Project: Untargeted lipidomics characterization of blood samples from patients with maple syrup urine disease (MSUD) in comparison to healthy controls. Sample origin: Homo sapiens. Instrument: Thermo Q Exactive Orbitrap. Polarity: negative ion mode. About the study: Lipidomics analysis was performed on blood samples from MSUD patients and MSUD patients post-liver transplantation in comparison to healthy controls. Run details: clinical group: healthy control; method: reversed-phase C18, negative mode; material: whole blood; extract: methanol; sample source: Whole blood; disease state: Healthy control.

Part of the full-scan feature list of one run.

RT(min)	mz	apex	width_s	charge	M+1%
0.05	167.070	9.8e3	4	-	-
0.06	348.001	7.8e3	3	-	-
0.06	221.121	7.2e3	2	-	-
0.07	261.146	9.4e3	4	-	-
0.07	172.051	7.8e3	6	-	-
0.07	260.151	7.1e3	6	-	-
0.07	281.151	1.1e4	3	-	-
0.09	274.156	1.1e4	6	-	-
0.09	260.115	9.0e3	4	-	-
0.09	268.131	9.1e3	5	-	-
0.10	215.140	8.6e3	3	-	-
0.11	162.048	9.5e3	5	-	-
0.11	162.055	8.7e3	6	-	-
0.11	239.913	8.1e3	5	-	-
0.11	305.069	7.8e3	3	-	-
0.11	262.131	8.6e3	4	-	-
0.11	263.115	8.4e3	3	-	-
0.11	199.072	8.1e3	3	-	-
0.12	206.112	1.0e4	5	-	-
0.12	229.144	9.1e3	7	-	-
0.12	239.104	8.5e3	5	-	-
0.12	214.098	9.6e3	3	-	-
0.12	181.086	7.2e3	6	-	-
0.13	214.189	1.0e4	3	-	-
0.13	307.264	8.3e3	2	-	-
0.13	179.118	7.1e3	3	-	-
0.14	180.923	1.0e4	6	-	-
0.15	293.212	8.7e3	3	-	-
0.16	265.167	1.1e4	2	-	-
0.21	138.055	1.8e5	3	-	-
0.23	360.972	2.2e5	10	-	-
0.25	134.942	2.4e5	6	-	-
0.25	406.894	2.2e5	5	-	-
0.25	216.946	2.1e5	5	-	-
0.25	214.048	2.0e5	6	-	-
0.25	388.857	1.8e5	7	-	-
0.27	243.039	2.0e5	4	-	-
0.27	732.844	1.7e5	6	-	-
0.27	330.898	1.7e5	7	-	-
0.27	330.880	1.5e5	8	-	-
0.27	644.942	1.5e5	6	-	-
0.27	820.920	1.5e5	5	-	-
0.27	230.923	1.5e5	6	-	-
0.27	422.867	1.4e5	6	-	-
0.27	731.013	1.1e5	5	-	-
0.27	560.914	1.1e5	6	-	-
0.29	494.886	2.4e5	6	-	-
0.29	868.841	2.4e5	5	-	-
0.29	696.849	2.4e5	5	-	-
0.29	788.839	2.3e5	4	-	-
0.29	934.871	2.3e5	5	-	-
0.29	127.000	2.3e5	9	-	-
0.29	640.889	2.3e5	5	-	-
0.29	828.990	2.3e5	4	-	-
0.29	950.843	2.3e5	4	-	-
0.29	982.875	2.3e5	5	-	-
0.29	608.856	2.2e5	5	-	-
0.29	412.883	2.2e5	7	-	-
0.29	942.940	2.0e5	5	-	-
0.29	892.804	2.0e5	5	-	-
0.29	426.878	2.0e5	7	-	-
0.29	262.955	2.0e5	5	-	-
0.29	706.833	2.0e5	5	-	-
0.29	810.800	2.0e5	5	-	-
0.29	404.959	1.9e5	10	-	-
0.29	388.985	1.9e5	11	-	-
0.29	876.831	1.9e5	4	-	-
0.29	572.860	1.9e5	5	-	-
0.29	306.982	1.9e5	7	-	-
0.29	256.966	1.8e5	5	-	-
0.29	426.961	1.8e5	5	-	-
0.29	576.888	1.8e5	6	-	-
0.29	376.907	1.8e5	6	-	-
0.29	740.917	1.7e5	6	-	-
0.29	524.995	1.7e5	5	-	-
0.29	884.816	1.7e5	4	-	-
0.29	616.844	1.7e5	4	-	-
0.29	656.863	1.7e5	5	-	-
0.29	310.935	1.6e5	5	-	-
0.29	630.819	1.5e5	5	-	-
0.29	592.862	1.5e5	5	-	-
0.29	428.875	1.5e5	6	-	-
0.29	508.964	1.4e5	5	-	-
0.29	804.895	1.3e5	5	-	-
0.29	704.836	1.3e5	5	-	-
0.29	466.870	1.3e5	6	-	-
0.29	562.938	1.2e5	7	-	-
0.29	510.859	1.1e5	6	-	-
0.31	213.085	2.3e5	11	-	-
0.31	894.886	2.0e5	5	-	-
0.31	550.897	1.6e5	6	-	-
0.31	344.958	1.5e5	5	-	-
0.31	322.956	1.3e5	6	-	-
0.31	291.008	1.2e5	8	-	-
0.31	209.004	1.1e5	8	-	-
0.33	165.091	1.4e5	4	-	-
0.33	243.075	1.2e5	8	-	-
0.36	144.044	1.2e5	5	-	-
0.36	211.108	1.1e5	53	-	-
0.36	136.039	9.1e4	5	-	-
0.36	176.082	9.0e4	44	-	-
0.37	349.005	5.8e4	4	-	-
0.37	217.109	5.6e4	40	-	-
0.37	244.908	4.9e4	3	-	-
0.37	478.983	4.7e4	2	-	-
0.37	483.934	4.4e4	4	-	-
0.37	340.864	4.2e4	4	-	-
0.37	188.082	3.3e4	39	-	-
0.38	204.114	6.2e4	39	-	-
0.38	171.067	6.2e4	15	-	-
0.38	130.040	6.1e4	42	-	-
0.38	246.905	6.1e4	2	-	-
0.38	236.140	5.9e4	41	-	-
0.38	153.066	5.7e4	43	-	-
0.38	159.067	5.0e4	38	-	-
0.38	208.109	4.9e4	40	-	-
0.38	202.098	4.8e4	38	-	-
0.38	195.113	4.7e4	43	-	-
0.38	146.071	4.6e4	40	-	-
0.38	229.109	4.4e4	13	-	-
0.38	346.056	4.2e4	13	-	-
0.38	211.145	2.9e4	43	-	-
0.38	143.107	2.4e5	5	-	-
0.38	131.081	1.8e5	20	-	-
0.38	478.198	1.2e5	3	-	-
0.38	167.107	7.5e4	5	-	-
0.38	134.035	4.2e4	40	-	-
0.38	329.176	4.0e4	4	-	-
0.38	225.111	3.7e4	3	-	-
0.39	270.003	6.5e4	13	-	-
0.39	132.029	2.8e4	12	-	-
0.40	421.224	2.3e5	4	1	27
0.40	331.192	8.2e4	4	-	-
0.40	283.029	7.0e4	10	-	-
0.40	241.119	2.5e4	52	-	-
0.41	505.989	2.8e4	13	-	-
0.41	285.990	2.3e4	26	-	-
0.42	346.993	7.1e4	13	-	-
0.42	446.291	3.7e4	3	-	-
0.42	427.216	3.1e4	3	-	-
0.42	389.271	3.1e4	6	-	-
0.42	305.571	2.7e4	3	-	-
0.42	339.145	2.7e4	4	-	-
0.42	271.999	2.5e4	13	-	-
0.42	158.060	2.3e4	132	-	-
0.42	184.985	2.1e4	9	-	-
0.42	407.208	1.9e4	4	-	-
0.42	342.000	1.7e4	10	-	-
0.43	271.109	7.5e4	4	-	-
0.43	253.098	3.6e4	3	-	-
0.43	627.376	3.5e4	3	-	-
0.43	354.062	3.4e4	17	-	-
0.43	611.251	3.4e4	3	-	-
0.43	285.207	2.6e4	4	-	-
0.43	142.050	2.2e4	53	-	-
0.43	162.055	1.3e5	5	-	-
0.43	151.050	6.0e4	46	-	-
0.43	144.065	5.6e4	54	-	-
0.43	455.248	3.5e4	3	-	-
0.43	333.207	3.2e4	6	-	-
0.43	201.037	1.7e4	7	-	-
0.43	225.061	1.6e4	5	-	-
0.43	343.131	1.4e4	2	-	-
0.43	156.985	1.3e4	4	-	-
0.43	160.060	1.2e4	3	-	-
0.44	467.151	2.2e4	4	-	-
0.44	134.046	1.9e4	12	-	-
0.44	143.081	1.8e4	30	-	-
0.45	397.206	5.1e4	4	-	-
0.45	370.178	7.6e4	5	-	-
0.45	269.088	4.9e4	8	-	-
0.46	309.207	4.1e4	5	-	-
0.46	191.019	1.3e4	6	-	-
0.47	425.255	1.3e4	5	-	-
0.47	241.156	1.0e4	5	-	-
0.48	165.055	2.3e4	6	-	-
0.48	251.115	1.2e4	6	-	-
0.48	282.146	1.1e4	6	-	-
0.48	217.029	3.4e4	11	-	-
0.48	293.176	2.8e4	5	-	-
0.48	313.120	1.7e4	11	-	-
0.48	142.086	1.3e4	43	-	-
0.48	278.151	1.1e4	6	-	-
0.49	583.257	2.4e4	3	-	-
0.49	132.867	2.4e4	11	-	-
0.49	197.031	2.1e4	9	-	-
0.49	152.071	1.9e4	50	-	-
0.49	277.074	1.8e4	6	-	-
0.49	265.956	1.3e4	12	-	-
0.49	134.864	1.3e4	9	-	-
0.49	294.146	1.0e4	3	-	-
0.49	239.129	9.7e3	6	-	-
0.49	163.050	9.3e3	13	-	-
0.50	193.123	7.7e4	5	1	13
0.50	195.050	3.5e4	13	-	-
0.50	149.047	2.4e4	5	-	-
0.50	267.101	2.1e4	4	-	-
0.50	643.278	1.5e4	5	-	-
0.50	267.233	1.3e4	18	-	-
0.50	174.001	1.3e4	5	-	-
